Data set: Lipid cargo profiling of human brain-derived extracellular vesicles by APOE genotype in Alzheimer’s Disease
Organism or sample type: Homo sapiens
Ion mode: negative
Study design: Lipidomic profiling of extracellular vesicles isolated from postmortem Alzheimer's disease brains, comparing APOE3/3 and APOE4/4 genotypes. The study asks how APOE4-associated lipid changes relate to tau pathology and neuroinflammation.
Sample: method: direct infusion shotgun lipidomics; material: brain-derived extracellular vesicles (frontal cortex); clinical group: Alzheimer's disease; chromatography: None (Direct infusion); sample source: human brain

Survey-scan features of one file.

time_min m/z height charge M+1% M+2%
3.48 726.948 3.8e4 - - -
3.48 801.514 3.7e4 - - -
3.48 783.539 3.3e4 - - -
3.48 620.421 3.1e4 - - -
3.48 591.404 2.8e4 - - -
3.49 559.954 4.1e4 - - -
3.49 877.511 4.0e4 - - -
3.49 827.524 3.6e4 - - -
3.49 788.509 3.6e4 - - -
3.49 735.481 3.6e4 - - -
3.49 870.625 3.1e4 - - -
3.49 710.624 3.0e4 - - -
3.50 659.521 3.8e4 - - -
3.50 810.495 3.7e4 - - -
3.50 881.503 3.5e4 - - -
3.50 637.356 3.2e4 - - -
3.52 710.954 3.0e4 - - -
3.52 974.791 3.6e4 - - -
3.52 752.501 3.5e4 - - -
3.52 709.443 3.4e4 - - -
3.53 778.519 3.7e4 - - -
3.53 602.973 3.4e4 - - -
3.53 608.358 3.1e4 - - -
3.54 920.946 3.4e4 - - -
3.55 899.532 4.1e4 - - -
3.55 950.535 4.0e4 - - -
3.55 682.395 3.4e4 - - -
3.55 935.671 3.3e4 - - -
3.58 664.385 3.8e4 - - -
3.58 726.949 4.0e4 - - -
3.58 848.655 3.9e4 - - -
3.58 842.519 3.9e4 - - -
3.58 692.380 3.8e4 - - -
3.58 780.534 3.8e4 - - -
3.58 634.374 3.6e4 - - -
3.58 761.555 3.5e4 - - -
3.58 937.944 3.5e4 - - -
3.58 922.659 3.3e4 - - -
3.58 576.956 3.0e4 - - -
3.58 871.536 2.9e4 - - -
3.59 638.332 3.4e4 - - -
3.59 559.288 3.4e4 - - -
3.60 701.998 3.7e4 - - -
3.61 592.951 4.0e4 - - -
3.61 764.560 3.8e4 - - -
3.62 715.509 3.9e4 - - -
3.62 792.940 2.9e4 - - -
3.63 915.646 4.1e4 - - -
3.63 943.806 3.4e4 - - -
3.63 886.511 3.3e4 - - -
3.63 973.437 3.2e4 - - -
3.63 839.601 3.0e4 - - -
3.63 654.306 3.0e4 - - -
3.63 659.540 2.8e4 - - -
3.64 874.511 4.1e4 - - -
3.64 743.489 4.0e4 - - -
3.64 815.529 4.0e4 - - -
3.64 678.437 3.6e4 - - -
3.64 756.557 3.0e4 - - -
3.64 662.369 2.9e4 - - -
3.65 947.517 3.8e4 - - -
3.65 802.961 3.7e4 - - -
3.65 700.989 3.6e4 2 133 -
3.65 830.594 3.0e4 - - -
3.66 936.844 4.1e4 - - -
3.66 881.503 3.9e4 - - -
3.66 762.508 3.6e4 - - -
3.66 752.562 3.5e4 - - -
3.66 846.532 3.1e4 - - -
3.66 660.555 3.0e4 - - -
3.68 637.356 3.9e4 - - -
3.68 861.664 3.1e4 - - -
3.71 918.949 3.6e4 - - -
3.72 576.956 3.9e4 - - -
3.72 678.364 3.8e4 - - -
3.72 674.369 3.8e4 - - -
3.72 560.300 3.3e4 - - -
3.72 659.522 3.2e4 - - -
3.72 741.507 2.8e4 - - -
3.72 729.529 2.7e4 - - -
3.74 682.396 4.1e4 - - -
3.74 971.946 3.9e4 - - -
3.74 842.553 3.9e4 - - -
3.74 845.569 3.4e4 - - -
3.74 741.491 3.0e4 - - -
3.74 622.337 2.9e4 - - -
3.74 825.310 2.9e4 - - -
3.75 920.946 4.1e4 - - -
3.75 797.519 3.9e4 - - -
3.75 660.956 3.7e4 - - -
3.75 821.633 3.6e4 - - -
3.75 854.556 3.6e4 - - -
3.75 746.514 3.5e4 - - -
3.75 701.998 3.4e4 - - -
3.75 681.580 3.3e4 - - -
3.75 783.539 3.3e4 - - -
3.76 896.495 3.8e4 - - -
3.76 815.530 3.8e4 - - -
3.76 697.612 3.2e4 - - -
3.76 710.624 3.2e4 - - -
3.76 764.560 3.1e4 - - -
3.76 611.097 2.7e4 - - -
3.77 762.508 4.1e4 - - -
3.77 664.349 3.8e4 - - -
3.77 703.522 3.8e4 - - -
3.77 973.437 3.3e4 - - -
3.77 643.556 3.1e4 - - -
3.77 813.514 2.8e4 - - -
3.78 608.322 3.9e4 - - -
3.78 894.547 3.5e4 - - -
3.78 642.948 3.3e4 - - -
3.78 669.364 3.2e4 - - -
3.79 734.500 3.6e4 - - -
3.79 853.849 3.1e4 - - -
3.79 780.535 3.9e4 - - -
3.79 662.369 3.2e4 - - -
3.83 869.539 3.9e4 - - -
3.83 780.570 2.7e4 - - -
3.84 827.524 3.8e4 - - -
3.84 575.483 3.8e4 - - -
3.84 588.332 3.6e4 - - -
3.84 659.541 3.3e4 - - -
3.84 810.495 3.1e4 - - -
3.85 792.940 3.9e4 - - -
3.85 620.421 3.1e4 - - -
3.85 636.390 3.1e4 - - -
3.86 764.561 3.8e4 - - -
3.86 741.507 3.7e4 - - -
3.86 922.659 3.2e4 - - -
3.86 886.943 2.7e4 - - -
3.86 842.520 3.4e4 - - -
3.87 950.535 4.0e4 - - -
3.87 559.288 3.9e4 - - -
3.87 912.570 3.4e4 - - -
3.87 858.626 3.2e4 - - -
3.87 725.478 2.8e4 - - -
3.89 950.571 3.6e4 - - -
3.89 622.338 3.2e4 - - -
3.90 637.357 4.0e4 - - -
3.90 806.573 4.0e4 - - -
3.90 881.502 3.5e4 - - -
3.90 889.582 3.5e4 - - -
3.90 915.646 3.5e4 - - -
3.92 843.522 4.0e4 - - -
3.92 798.554 3.6e4 - - -
3.92 844.949 2.9e4 - - -
3.92 676.950 2.9e4 - - -
3.92 874.547 2.8e4 - - -
3.93 703.522 3.4e4 - - -
3.93 668.577 3.4e4 - - -
3.93 894.548 3.7e4 - - -
3.93 678.437 3.4e4 - - -
3.94 813.586 3.8e4 - - -
3.94 642.948 3.4e4 - - -
3.96 761.555 3.3e4 - - -
3.96 736.406 3.3e4 - - -
3.97 868.609 3.7e4 - - -
